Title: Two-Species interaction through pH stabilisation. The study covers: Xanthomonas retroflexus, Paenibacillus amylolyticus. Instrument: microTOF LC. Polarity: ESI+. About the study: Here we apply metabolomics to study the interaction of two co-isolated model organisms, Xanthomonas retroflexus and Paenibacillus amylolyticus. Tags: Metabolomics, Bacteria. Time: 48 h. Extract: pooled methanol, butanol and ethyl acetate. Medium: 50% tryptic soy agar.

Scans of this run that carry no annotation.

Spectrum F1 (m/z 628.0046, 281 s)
292.1310:100 136.0768:79 181.0960:40 231.1725:36 169.1358:33 275.1040:26 421.1748:24 197.1261:18 264.1374:14 293.1277:12

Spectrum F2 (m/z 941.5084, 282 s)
292.1307:100 421.1724:81 136.0769:42 441.3055:39 211.1466:25 231.1709:24 181.0986:24 324.2296:21 197.1296:21 258.1074:21

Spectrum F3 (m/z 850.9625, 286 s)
437.2034:100 169.1347:82 338.1353:69 409.2093:66 231.1725:47 211.1454:31 183.1501:30 441.3071:28 438.2065:23 550.2861:23

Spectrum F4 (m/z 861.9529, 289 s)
437.2040:100 169.1356:84 338.1358:81 409.2080:55 231.1719:49 183.1492:41 441.3063:36 211.1455:32 649.8157:27 550.2858:26

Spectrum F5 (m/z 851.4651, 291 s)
437.2042:100 409.2090:65 338.1358:58 169.1344:57 231.1726:49 441.3071:40 550.2872:31 211.1454:30 438.2078:29 183.1505:22

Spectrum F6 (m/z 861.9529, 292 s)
437.2043:100 169.1351:76 409.2104:68 338.1355:68 231.1722:58 183.1502:52 441.3072:45 438.2090:41 550.2864:31 211.1462:26

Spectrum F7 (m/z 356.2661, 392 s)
310.2762:100 142.0861:29 311.2790:23 96.0810:10 124.0774:4 188.0895:3 312.2823:2 98.0605:2 170.0860:2

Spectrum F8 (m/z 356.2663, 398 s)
310.2756:100 142.0867:32 311.2786:24 96.0808:8 124.0769:5 170.0813:3 143.0885:3 312.2799:2 98.0563:2

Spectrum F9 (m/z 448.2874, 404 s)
402.2988:100 234.1129:59 403.3026:32 216.1040:13 262.1076:12 235.1177:9 135.0664:8 280.1185:5 404.3039:4 188.1073:4

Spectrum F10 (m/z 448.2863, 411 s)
402.2986:100 234.1118:57 403.3052:25 262.1094:14 235.1189:11 216.1038:10 280.1199:7 107.0498:6 135.0680:5

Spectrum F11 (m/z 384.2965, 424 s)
338.3061:100 339.3114:26 170.1180:25 152.1068:15 198.1140:10 124.1124:10 284.2590:5 133.0672:4 216.1264:3 340.3139:3

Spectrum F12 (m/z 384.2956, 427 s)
338.3067:100 170.1183:31 339.3084:27 152.1061:16 198.1134:11 124.1124:11 133.0658:9 216.1243:5 223.0760:4 171.1209:4

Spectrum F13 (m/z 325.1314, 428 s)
195.0822:100 223.0773:90 167.0861:89 205.0684:73 178.0787:66 179.0852:50 177.0714:32 233.0636:30 224.0803:21 166.0772:17

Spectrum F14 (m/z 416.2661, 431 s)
370.2780:100 202.0906:49 371.2795:33 182.0815:22 136.0750:12 154.0851:12 108.0810:9 372.2813:8 184.0780:8 248.0975:8

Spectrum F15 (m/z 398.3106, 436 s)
352.3217:100 184.1343:57 353.3245:27 138.1280:7 212.1279:7 230.1413:6 185.1367:6 166.1235:4 128.0708:4 156.0663:4

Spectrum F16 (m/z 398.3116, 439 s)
352.3213:100 184.1346:36 353.3245:25 138.1284:12 212.1290:6 166.1239:5 230.1405:5 98.0588:4 156.0657:4 128.0698:4

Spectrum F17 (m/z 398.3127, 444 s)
352.3226:100 184.1344:29 353.3242:22 138.1287:12 212.1299:5 230.1409:5 156.0659:4 166.1238:4 128.0711:4 98.0594:4

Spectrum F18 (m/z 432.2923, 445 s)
386.3057:100 218.1186:64 387.3085:32 200.1073:23 172.1142:15 246.1139:10 219.1230:7 388.3138:5 182.0965:5 201.1093:5

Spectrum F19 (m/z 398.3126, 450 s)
352.3231:100 184.1344:30 353.3248:22 138.1287:11 212.1287:7 230.1393:6 98.0590:4 166.1239:4 156.0657:4 354.3278:4

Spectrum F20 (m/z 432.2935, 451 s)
386.3058:100 218.1188:47 387.3086:28 172.1126:18 200.1081:14 246.1128:10 219.1223:8 388.3095:4 264.1220:4 201.1090:2

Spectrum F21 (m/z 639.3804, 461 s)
553.3046:100

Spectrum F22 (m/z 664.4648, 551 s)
523.4705:100 524.4750:31 268.2640:12 299.2617:8 123.1162:6 525.4814:5

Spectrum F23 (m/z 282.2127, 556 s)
134.0972:100 211.1372:26 210.1284:26 135.0990:10 106.0663:6 212.1416:4 224.1444:3 170.0931:3

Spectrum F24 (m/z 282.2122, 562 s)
134.0975:100 211.1340:29 210.1274:23 135.0991:13

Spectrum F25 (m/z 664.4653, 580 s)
523.4707:100 524.4730:28 268.2657:14 525.4804:7 299.2581:6 207.2121:4 225.2223:3

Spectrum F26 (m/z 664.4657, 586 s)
523.4705:100 524.4753:35 268.2626:15 299.2609:11 525.4854:7 225.2219:5 661.4844:4 125.1329:3 123.1183:3 207.2133:3

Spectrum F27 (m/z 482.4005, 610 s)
436.4144:100 437.4151:38 184.1368:23 138.1279:14 212.1291:11 438.4201:8 144.0630:7 368.3493:6 230.1406:6

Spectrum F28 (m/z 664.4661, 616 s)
523.4706:100 524.4763:34 268.2635:14 299.2586:9 525.4749:8 207.2145:5

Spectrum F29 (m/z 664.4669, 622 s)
523.4700:100 524.4772:33 299.2585:13 268.2654:13 525.4750:8 109.1007:5 225.2254:5 207.2111:4

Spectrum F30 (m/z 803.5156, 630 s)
413.2675:100 414.2690:24 301.1424:11 415.2723:3
